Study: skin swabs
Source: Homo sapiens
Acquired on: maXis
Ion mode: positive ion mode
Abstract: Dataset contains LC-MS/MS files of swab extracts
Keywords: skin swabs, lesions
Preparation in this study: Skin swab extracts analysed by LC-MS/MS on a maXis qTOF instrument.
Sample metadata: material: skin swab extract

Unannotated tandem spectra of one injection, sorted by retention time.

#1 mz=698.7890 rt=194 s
mass	177.0879	324.1517	120.0809	654.7730	654.2607	690.7853	325.1572	653.5318	696.4480	538.2274	328.0843	175.1003	640.2662	698.7822
rel_int	100	79	60	57	53	40	37	34	33	31	30	28	26	26

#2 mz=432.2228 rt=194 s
mass	432.2248	193.0673	320.9474	228.1201	187.0717	206.0198	335.9938	379.1806	387.0467	393.2539	392.0676	391.2143	415.1895	351.1529
rel_int	100	28	27	27	27	24	24	23	23	22	21	20	19	18

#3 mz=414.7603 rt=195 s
mass	133.0849	89.0595	228.1239	177.1190	315.1513	313.2045	221.1352	89.0732	187.1392	308.1992	406.7560	161.1165	229.1299	250.1464
rel_int	100	41	29	28	24	24	23	20	19	19	19	17	17	17

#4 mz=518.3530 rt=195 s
mass	518.3540	501.3202	502.3371	177.1099	293.2006	249.1754	261.1288	221.1294	400.1522	106.0482	481.8019	214.0685	444.1933	191.1261
rel_int	100	67	61	30	28	24	23	22	22	20	20	19	19	18

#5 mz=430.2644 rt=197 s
mass	133.0874	428.2272	228.1217	131.0695	421.7476	177.1083	297.2405	199.1188	428.7604	102.0689	221.1400	263.9228	117.0903	297.1876
rel_int	100	96	76	51	48	43	38	35	34	33	32	31	31	29

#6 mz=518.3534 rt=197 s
mass	518.3504	501.3202	302.0392	467.1353	191.1382	115.0815	223.8415	498.3019	498.3395	87.0418	500.3353	381.2517	260.1805	302.1180
rel_int	100	67	34	34	32	31	30	29	29	28	28	27	26	26

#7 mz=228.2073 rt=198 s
mass	183.1498	149.0576	186.9528	156.1389	185.1578	211.0915	184.1936	155.0642	191.9596	186.0997	183.8150	204.9712
rel_int	100	22	19	14	14	14	14	13	13	10	6	5

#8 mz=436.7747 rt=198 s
mass	221.1413	89.0596	133.0872	177.1099	199.1246	178.1122	428.2660	233.0693	119.0733	166.0898	265.2645	117.0906	435.1946	292.1527
rel_int	100	93	49	43	41	36	36	33	23	22	22	22	21	20

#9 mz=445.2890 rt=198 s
mass	427.2919	133.0892	221.1380	177.1119	428.2901	428.7802	147.0991	437.7769	265.1640	428.2591	102.0944	213.0806	193.0503	161.1167
rel_int	100	41	36	34	25	22	21	19	16	16	14	14	14	14

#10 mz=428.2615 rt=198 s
mass	133.0827	177.1093	89.0590	117.0901	265.1645	191.1247	228.1213	90.0624	389.1674	220.1223	80.0539	89.0881	134.0875	263.1885
rel_int	100	91	49	31	30	29	26	21	19	18	18	17	17	17

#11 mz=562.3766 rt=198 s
mass	562.3795	545.3465	133.0827	166.0442	321.2386	129.0936	454.0088	336.1980	89.0567	560.2558	263.0860	353.2064	425.3188	153.0730
rel_int	100	52	17	16	16	14	14	14	13	13	13	12	12	12

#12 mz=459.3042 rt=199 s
mass	450.7928	135.0924	451.7923	132.1005	242.0626	308.1778	265.1809	457.7332	258.1160	220.9525	444.2211	175.1013	133.0837	382.9322
rel_int	100	59	57	54	49	48	46	46	43	42	42	41	40	40

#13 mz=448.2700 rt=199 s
mass	193.0491	237.0754	133.0858	439.2522	431.1900	321.1247	432.1953	439.7529	298.1751	269.1441	228.1123	238.0883	186.1421	428.7649
rel_int	100	85	57	54	45	39	38	38	33	30	28	28	26	26

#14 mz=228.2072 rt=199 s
mass	183.1483	228.2094	156.1472	124.0855	145.9563	149.0217	186.9555	156.1296	135.1160	211.1029	186.9779	156.1156	184.1502	210.8834
rel_int	100	29	20	17	15	14	14	14	13	13	13	12	10	9

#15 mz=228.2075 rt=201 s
mass	183.1543	209.1131	186.9596	223.8872	181.1164	189.0054
rel_int	100	97	72	70	50	37

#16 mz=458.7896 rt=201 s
mass	133.0860	89.0609	177.1122	265.1620	395.1926	155.0951	166.0920	219.1252	124.0789	144.0733	221.1423	134.0904	263.2251	133.1125
rel_int	100	51	44	30	25	23	23	22	21	21	21	20	19	18

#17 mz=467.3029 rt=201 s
mass	133.0842	177.1123	458.7930	89.0631	450.2806	168.1371	134.0884	406.7586	195.1169	447.7238	178.1219	399.0328	441.1943	396.2218
rel_int	100	43	36	32	30	25	24	23	21	21	20	20	20	19

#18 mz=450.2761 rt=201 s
mass	177.1107	133.0825	193.0476	450.2802	237.0751	327.1983	222.1429	90.0634	91.0725	155.0979	89.0622	223.1555	311.1981	327.3683
rel_int	100	77	46	46	43	36	34	26	26	24	23	22	21	21

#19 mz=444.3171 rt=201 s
mass	427.2903	444.3145	425.2757	334.8086	442.3209	420.1678	325.2280	147.1167	264.9993	273.1630	350.2190	427.3564	428.3167	281.1930
rel_int	100	79	37	36	36	32	31	30	29	29	28	27	27	26

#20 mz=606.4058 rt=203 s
mass	606.4107	133.0860	590.3893	589.3669	599.8379	604.3849	235.1663	382.2436	589.3913	90.0669	202.0733	117.0523	419.2330	342.1515
rel_int	100	48	13	13	11	11	10	10	10	10	9	8	8	8

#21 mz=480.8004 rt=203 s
mass	133.0874	177.1079	89.0611	295.1723	331.2069	134.0923	199.1219	177.1515	450.2587	179.0965	230.1584	298.1583	178.1243	265.1604
rel_int	100	36	33	18	16	15	13	12	11	10	10	10	10	10

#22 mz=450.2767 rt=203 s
mass	298.6895	200.1131	359.7307	382.6619	261.1415	323.2200	392.9582	177.1083	431.1636	270.9664	295.1972	415.0861	287.8383	429.1332
rel_int	100	99	97	97	94	84	68	62	61	57	56	56	48	48

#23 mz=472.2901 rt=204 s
mass	89.0639	177.1086	133.0858	237.0753	385.2075	213.1396	175.0940	112.0865	221.1467	297.1987	470.2728	191.0930	103.0396	283.1781
rel_int	100	87	59	46	41	40	40	38	37	34	33	33	32	31

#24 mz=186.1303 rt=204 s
mass	163.1150	186.1335	127.0945	163.9411	181.1228	151.1151	119.9735	163.0835	182.0604	145.1023	81.0731	164.0981	184.0414
rel_int	100	32	30	26	24	20	17	16	15	13	12	12	4

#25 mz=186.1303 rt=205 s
mass	186.1266	163.1191	159.1259	164.1154	166.9914	98.9843	181.2336
rel_int	100	70	23	21	17	13	5

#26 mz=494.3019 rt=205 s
mass	133.0859	193.0484	221.1410	89.0591	177.1107	494.3048	90.0634	237.0753	133.1130	309.1925	476.2231	124.0789	475.2279	492.2513
rel_int	100	82	52	48	46	39	26	26	25	20	20	19	19	17

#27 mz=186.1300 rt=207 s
mass	163.1112	186.1305	145.1038	153.0580	151.1149	127.0933	115.0578	158.1226	146.1035	103.0571	146.9639	181.1227	142.9654	163.9367
rel_int	100	91	46	19	19	18	18	17	16	15	15	14	9	9

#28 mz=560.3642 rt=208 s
mass	560.3604	333.0628	544.3342	545.3420	221.1464	180.0892	89.0582	516.3091	174.1058	177.1153	484.2631	379.2282	543.3317	558.2912
rel_int	100	31	30	23	22	20	19	19	18	17	17	16	15	14

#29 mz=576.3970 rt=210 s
mass	559.3884	560.3815	133.0877	177.1176	560.4897	189.1099	541.3670	395.2660	545.3015	280.1442	235.1500	403.1938	542.3761	338.2243
rel_int	100	65	56	45	43	42	37	35	35	33	32	32	32	32

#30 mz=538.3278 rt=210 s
mass	89.0588	177.1132	133.0849	221.1358	538.3203	193.0466	333.0649	243.1448	536.2836	281.1012	103.0400	134.0903	119.0740	411.1268
rel_int	100	71	69	69	32	23	23	22	22	21	16	15	14	14

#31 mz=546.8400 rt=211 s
mass	177.1106	133.0861	175.0985	89.0596	368.7146	193.0488	113.0643	221.1385	353.2167	283.1559	180.1288	237.0791	529.3271	226.1016
rel_int	100	67	60	47	46	43	40	39	37	36	36	34	34	32

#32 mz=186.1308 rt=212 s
mass	163.1184	186.1294	145.1064	161.9727	140.0749	164.1189	95.0320	163.1454	103.0520	172.0325	85.1007	127.0950	121.0709	139.1140
rel_int	100	79	40	31	27	25	23	22	22	22	22	21	20	15

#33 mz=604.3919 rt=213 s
mass	604.3934	133.0844	187.1117	582.7433	587.3563	319.2016	222.1441	602.0552	582.8748	323.9680	191.1348	221.1532	341.2084	282.1949
rel_int	100	51	33	31	30	26	24	24	23	23	23	21	21	20

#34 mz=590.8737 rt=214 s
mass	133.0849	221.1439	573.3405	177.1167	324.1432	191.0888	590.8710	193.0493	87.0419	588.9346	134.0866	237.1130	265.1653	237.0896
rel_int	100	23	20	18	17	15	14	14	14	13	13	13	13	12

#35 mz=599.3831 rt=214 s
mass	599.3804	393.1829	592.3612	590.8669	133.0810	597.8156	194.1484	222.1214	110.0696	177.1177	294.1561	568.8475	525.2867	89.0543
rel_int	100	58	51	48	46	45	36	35	34	33	31	31	30	30

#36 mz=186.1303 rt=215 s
mass	186.1324	163.1139	145.1059	181.1273	99.0608	84.9595	151.1120	162.0114	141.0868	143.9979	89.0425	164.1200	168.1107	127.0950
rel_int	100	98	29	26	18	10	10	10	10	9	9	9	7	6

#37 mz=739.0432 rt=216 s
mass	722.3607	660.0732	700.6656	714.9691	658.0261	736.4288	739.0397	645.9909	245.1327	657.7359	389.2047	215.1409	136.0775	317.1585
rel_int	100	65	57	56	55	51	49	48	48	46	45	44	43	41

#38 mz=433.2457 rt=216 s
mass	433.2397	228.1200	303.1133	319.1532	321.1694	431.2369	173.0979	221.1481	379.1784	301.1465	357.1025	411.2306	113.1019	255.1922
rel_int	100	98	25	24	23	21	21	21	21	20	18	18	17	17

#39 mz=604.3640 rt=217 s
mass	133.0869	177.1108	119.0966	179.1147	582.5403	265.1637	525.2914	371.2401	287.1805	89.0606	325.1149	470.4379	567.3259	487.3292
rel_int	100	42	40	38	35	33	32	30	29	28	28	28	28	28

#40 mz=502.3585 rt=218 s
mass	502.3595	485.3260	500.3382	103.0777	147.0997	191.1243	486.3319	489.2653	321.2257	177.1118	479.0615	307.2121	104.0765	325.2261
rel_int	100	55	20	19	14	13	12	11	10	8	8	7	7	6

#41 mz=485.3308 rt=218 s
mass	485.3333	205.1450	103.0738	133.0793	105.0544	148.1048	117.0893	177.1089	253.1921	281.1791	419.2144	234.9065	82.9400	249.1671
rel_int	100	67	56	43	41	39	39	38	36	35	35	33	32	31

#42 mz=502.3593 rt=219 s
mass	485.3399	502.3615	147.1005	500.3454	191.1273	475.5777	87.0424	249.1756	147.0547	161.0815	428.1638	197.0943	103.0742	486.3405
rel_int	100	93	44	39	38	22	19	19	18	17	16	16	16	16

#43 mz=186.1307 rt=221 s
mass	163.1145	186.1300	145.1033	181.1259	164.1156	146.1048	169.1196	117.9828	118.9421	89.0405	167.1541	168.0712	181.9473	135.0832
rel_int	100	94	34	18	15	14	10	10	10	10	9	9	9	7

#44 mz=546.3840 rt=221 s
mass	546.3834	529.3579	530.3497	147.0986	191.1389	307.2097	222.1417	133.0836	530.3867	395.2644	481.2506	263.1819	113.9648	103.0760
rel_int	100	67	23	19	17	15	15	14	14	14	14	13	13	12

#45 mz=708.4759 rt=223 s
mass	708.4850	133.0853	704.8848	414.1853	153.0836	84.0763	120.0813	243.0798	700.9393	273.1772	129.1040	678.5393	695.3784	251.1375
rel_int	100	54	51	43	41	41	40	39	38	38	36	35	34	32

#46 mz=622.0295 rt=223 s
mass	622.0313	540.0015	269.9390	619.4349	290.9252	515.3450	201.1272	294.1749	394.9905	274.9308	186.9606	413.2802	477.9850	249.9655
rel_int	100	16	6	6	5	5	5	5	5	5	4	4	4	4

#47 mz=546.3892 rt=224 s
mass	546.3815	277.0927	529.3474	263.1800	353.0231	131.0738	337.2225	544.3821	216.1206	382.3712	161.1266	156.9896	195.1224	388.2564
rel_int	100	27	25	24	24	24	23	23	22	21	20	19	19	19

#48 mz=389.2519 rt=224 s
mass	389.2507	246.0530	350.1582	212.1418	153.1056	138.0986	318.2044	219.1488	133.0817	181.9901	250.1728	298.1559	387.2326	160.1100
rel_int	100	13	12	11	10	10	10	9	9	9	8	8	8	7

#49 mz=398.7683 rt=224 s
mass	133.0875	191.1267	319.1835	301.1862	259.1612	316.7965	131.0693	211.1585	396.1652	177.1181	341.1620	279.1284	250.1596	342.2017
rel_int	100	56	47	46	37	37	31	30	27	27	27	26	26	26

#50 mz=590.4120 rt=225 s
mass	590.4111	573.3788	588.3935	147.1011	133.0870	205.1424	191.1320	321.2514	574.3836	375.1360	497.3337	570.5328	120.0832	383.2068
rel_int	100	38	34	26	20	17	14	14	14	13	12	12	11	11

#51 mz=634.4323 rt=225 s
mass	634.4412	133.0853	617.4444	282.1241	430.8726	604.0154	89.0606	308.1884	433.0627	508.2732	435.2631	337.2177	191.1349	507.2723
rel_int	100	29	16	16	15	15	14	13	11	11	11	11	10	10

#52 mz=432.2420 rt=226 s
mass	432.2390	228.1171	295.1952	389.2245	222.1516	430.3793	90.0660	348.1935	89.0623	318.9937	239.1183	429.2353	272.0853	298.0673
rel_int	100	80	63	62	58	56	55	55	54	54	48	45	45	42

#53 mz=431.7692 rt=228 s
mass	133.0843	193.0530	228.1204	237.0749	89.0576	239.1372	329.1891	309.1853	298.2289	395.1885	195.1171	299.1177	306.1436	173.1203
rel_int	100	100	78	73	55	54	31	31	30	28	27	26	26	26

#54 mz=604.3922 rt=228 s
mass	604.3894	506.2636	602.3237	587.3894	133.0846	602.3685	87.0459	101.0628	285.1990	570.2794	221.1341	526.8990	369.2476	515.2786
rel_int	100	66	55	52	49	48	46	43	40	40	39	39	37	37

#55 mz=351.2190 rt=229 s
mass	351.2212	315.1956	103.0717	303.0989	254.1598	307.2097	331.1921	124.0827	201.1623	333.1922	177.1225	185.1279	269.1894	179.1041
rel_int	100	41	36	35	34	34	34	32	32	32	27	26	26	26

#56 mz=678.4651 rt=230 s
mass	678.4567	661.7314	99.0543	207.1066	325.1682	676.4528	662.4316	600.2054	661.4454	265.1762	655.3674	610.3567	527.0872	583.0768
rel_int	100	17	16	15	15	15	14	13	13	12	12	12	12	12

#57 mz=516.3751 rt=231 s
mass	516.3782	499.3448	205.1437	500.3577	147.1043	459.2344	223.1906	237.0698	134.0945	129.0866	258.2096	302.1402	304.1015	305.1057
rel_int	100	87	17	15	14	14	13	13	13	12	12	12	11	11

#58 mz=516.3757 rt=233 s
mass	499.3578	307.2063	103.0729	500.3475	219.1174	173.0972	470.1538	89.0586	402.1874	499.4229	490.1509	514.3591	228.1166	492.4164
rel_int	100	33	31	31	29	26	25	24	23	23	21	21	20	19

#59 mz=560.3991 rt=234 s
mass	560.4002	543.3724	133.0854	544.3735	115.0750	161.1117	221.1440	191.1256	165.1157	351.1707	159.1019	360.1838	156.9840	199.1213
rel_int	100	81	32	29	27	24	22	21	21	21	21	21	19	19

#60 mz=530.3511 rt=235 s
mass	530.3493	513.3212	177.1125	414.8708	228.1275	140.0821	253.1850	370.1862	120.0792	343.1941	239.1519	514.3305	173.1145	492.7738
rel_int	100	70	54	43	39	38	33	33	30	28	27	27	26	25

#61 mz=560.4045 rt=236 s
mass	560.3976	543.3676	558.3836	147.1007	133.0880	103.0756	145.0861	203.1503	544.3773	545.3785	103.0476	205.1545	89.0739	145.1290
rel_int	100	42	27	24	21	17	13	12	11	11	11	11	11	10

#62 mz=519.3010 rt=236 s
mass	193.0492	133.0788	221.1375	499.3428	149.0251	237.0760	89.0569	259.0951	461.7631	322.2561	517.3732	389.2110	244.0648	87.0363
rel_int	100	41	31	28	27	24	24	18	17	17	16	16	14	12

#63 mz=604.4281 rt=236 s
mass	604.4323	587.3923	310.2001	143.1098	293.1991	358.0397	444.2812	103.0739	130.0815	161.1211	435.1999	293.1357	441.6654	252.1657
rel_int	100	41	20	17	16	16	16	15	15	15	15	14	14	13

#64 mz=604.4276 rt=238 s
mass	604.4241	587.4003	103.0752	573.2772	187.0693	588.4046	395.2639	87.0490	261.2101	602.4165	120.0883	585.3626	147.0990	351.2438
rel_int	100	16	10	8	8	8	8	7	7	7	7	6	6	6

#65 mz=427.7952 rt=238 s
mass	340.2075	233.1536	221.1301	87.0863	124.0790	133.0747	165.1088	282.0540	131.0724	148.1100	205.1447	149.0201	394.3014	285.1662
rel_int	100	33	33	29	29	29	27	27	27	26	26	26	26	24

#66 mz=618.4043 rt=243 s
mass	618.4113	133.0842	354.2369	237.0762	103.0753	339.1072	147.0993	269.9294	177.1159	119.0686	457.9773	369.1524	89.0616	321.1952
rel_int	100	35	30	29	26	25	24	23	23	23	22	21	21	21

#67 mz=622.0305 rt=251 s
mass	622.0307	540.0159	351.9619	413.9744	289.9395	251.9173	477.9872	143.1170	346.0196	220.1026	443.1920	415.9774	133.0870	247.9022
rel_int	100	13	10	7	7	7	7	6	6	5	5	5	5	5

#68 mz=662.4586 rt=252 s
mass	662.4684	129.1044	528.3894	102.0499	497.2757	283.8725	249.1387	439.2244	324.1219	134.0918	485.0124	236.1528	313.2361	397.1678
rel_int	100	44	38	37	37	35	32	32	31	30	30	28	26	26

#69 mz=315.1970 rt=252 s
mass	315.2015	237.1489	270.1999	295.2205	187.1488	144.1022	227.1393	183.0599	197.1280	153.0952	277.2262	175.1455
rel_int	100	52	33	33	33	32	31	30	28	28	18	18

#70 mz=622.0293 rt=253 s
mass	622.0321	129.1034	515.8398	393.9651	541.0046	540.0092	411.9785	338.2259	351.9646	227.9313	223.9361	204.9773	120.0798	227.9955
rel_int	100	9	9	8	7	7	6	6	6	4	4	4	4	4

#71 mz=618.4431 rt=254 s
mass	618.4404	236.1584	307.2173	331.1938	334.1704	592.3093	204.9765	484.1563	274.0281	291.9394	616.4182	423.7754	540.0029	120.0779
rel_int	100	73	62	60	56	54	51	46	45	45	45	44	44	43

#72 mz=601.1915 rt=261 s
mass	601.1993	177.1119	133.0847	120.0815	370.1573	141.1159	221.0378	192.0788	441.8954	286.1498	523.1518	429.7021	117.0941	281.1307
rel_int	100	75	72	57	36	36	35	34	33	32	31	30	29	28

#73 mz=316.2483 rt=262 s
mass	316.2469	181.1007	299.2042	213.1659	173.1319	226.2109	271.2042	253.1945	280.0489	233.1373	131.0851	297.2225	314.2966
rel_int	100	25	24	18	17	17	16	16	16	15	15	15	6

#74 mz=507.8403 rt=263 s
mass	177.1104	505.3566	506.3241	406.3164	115.0753	133.0917	124.0802	268.1706	193.0511	305.1758	320.1253	221.1361	297.1501	209.1213
rel_int	100	69	52	43	37	36	34	31	31	29	29	28	26	23

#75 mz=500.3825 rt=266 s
mass	483.3473	175.1313	233.1775	484.3510	309.2455	468.2745	176.1283	259.0502	372.1593	463.3024	191.1034	183.1085	355.1870	188.0689
rel_int	100	58	34	32	28	28	24	23	22	22	22	21	19	17

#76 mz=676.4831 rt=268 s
mass	676.4868	193.0558	281.0985	307.1358	295.0245	417.1768	161.1115	223.1599	193.0371	435.0559	627.2946	347.2155	186.0851	662.2610
rel_int	100	37	32	27	26	23	23	23	21	21	21	20	19	19

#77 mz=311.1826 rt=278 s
mass	311.1823	309.1321	171.1117	256.1383	285.1872	99.1137	243.1126	249.1631	149.1344	208.1975	246.1931	219.0888	247.0889	288.0921
rel_int	100	15	13	12	10	10	10	9	8	8	8	8	7	7

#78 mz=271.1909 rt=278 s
mass	271.1889	240.2331	241.2356	252.2061	210.9085	135.1179	194.0245	163.1456	187.1384	255.2508	248.1195	255.1599	247.0617	241.2677
rel_int	100	58	37	19	12	11	11	10	10	10	8	8	7	7

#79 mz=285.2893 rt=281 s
mass	240.2306	241.2349	240.2601	268.1162	155.1766	141.0638	239.0110	267.1362	273.1786
rel_int	100	78	35	30	27	24	10	8	8

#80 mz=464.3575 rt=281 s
mass	464.3585	250.1705	288.2487	226.2119	292.1496	270.2522	420.3399	245.1132	445.1711	457.7060	224.2320	255.0790	439.1632	443.2091
rel_int	100	11	9	8	7	7	7	7	6	6	6	6	5	5

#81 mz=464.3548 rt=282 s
mass	464.3589	254.2112	193.0482	117.0556	87.0490	448.3265	294.8770	426.1635	328.8954	145.1207	288.2621	161.1142	392.2758	323.1519
rel_int	100	27	19	19	19	19	18	17	16	16	16	15	14	14

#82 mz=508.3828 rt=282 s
mass	508.3861	294.1881	278.1509	85.0674	229.1250	135.0403	184.0441	487.1209	226.1081	373.2315	206.0478	147.1090	184.1726	412.0745
rel_int	100	18	9	7	6	6	6	6	6	5	5	5	5	5

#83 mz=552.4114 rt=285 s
mass	552.4120	322.1807	500.1142	304.6901	550.3433	508.3951	254.2121	120.0889	207.1393	330.2967	462.3728	526.9923	319.0986	237.0743
rel_int	100	10	8	7	7	7	7	6	6	6	6	6	6	6

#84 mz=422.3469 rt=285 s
mass	422.3486	286.2724	272.2538	250.1638	330.2974	287.2784	133.0856	271.9167	290.0957	399.0100	143.0792	244.2670	132.1052	176.1261
rel_int	100	14	7	7	6	5	5	4	4	4	4	4	4	4

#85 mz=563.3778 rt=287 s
mass	563.3770	228.1222	193.0484	133.0899	355.1891	203.1278	144.0775	357.1668	428.2531	359.2202	525.3199	197.1020	147.1732	346.2115
rel_int	100	32	16	16	14	14	12	12	12	12	11	11	11	10

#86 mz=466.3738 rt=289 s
mass	466.3737	286.2709	233.0958	254.2119	147.0157	443.1308	374.3167	317.1913	358.7166	419.7788	361.3026	93.0710	199.2259	464.4106
rel_int	100	13	8	7	7	6	6	6	6	6	5	5	5	5

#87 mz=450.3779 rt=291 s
mass	450.3788	300.2888	177.1080	211.1479	414.2931	427.9355	205.1628	266.7094	223.1742	295.9804	416.2436	233.0808	102.0913	145.0517
rel_int	100	45	21	20	18	15	14	13	13	12	12	12	11	11

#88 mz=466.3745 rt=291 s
mass	466.3750	418.3498	242.2482	464.3562	89.0587	314.2731	175.1425	329.2082	275.1831	410.6998	464.7981	118.0867	374.2692	463.8000
rel_int	100	10	9	9	9	7	7	7	7	7	6	6	6	6

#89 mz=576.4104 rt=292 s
mass	576.4066	408.2235	287.1448	400.2997	387.2028	445.3572	155.1241	332.1653	228.1229	389.0751	240.0993	107.0886	166.9910	357.2866
rel_int	100	59	39	27	26	25	24	22	21	21	21	19	19	18

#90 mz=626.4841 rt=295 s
mass	626.4824	388.3377	476.3977	389.3454	434.3736	432.3432	624.4617	117.0937	238.2541	325.1357	209.1217	257.2715	302.3128	207.1207
rel_int	100	13	10	8	6	5	5	5	5	5	4	4	4	4

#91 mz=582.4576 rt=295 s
mass	582.4553	89.0574	133.0849	432.3626	566.3893	193.0462	357.1978	563.8107	375.2331	134.0873	277.1712	540.2448	388.3429	377.1675
rel_int	100	21	18	15	15	14	14	14	12	12	12	11	11	10
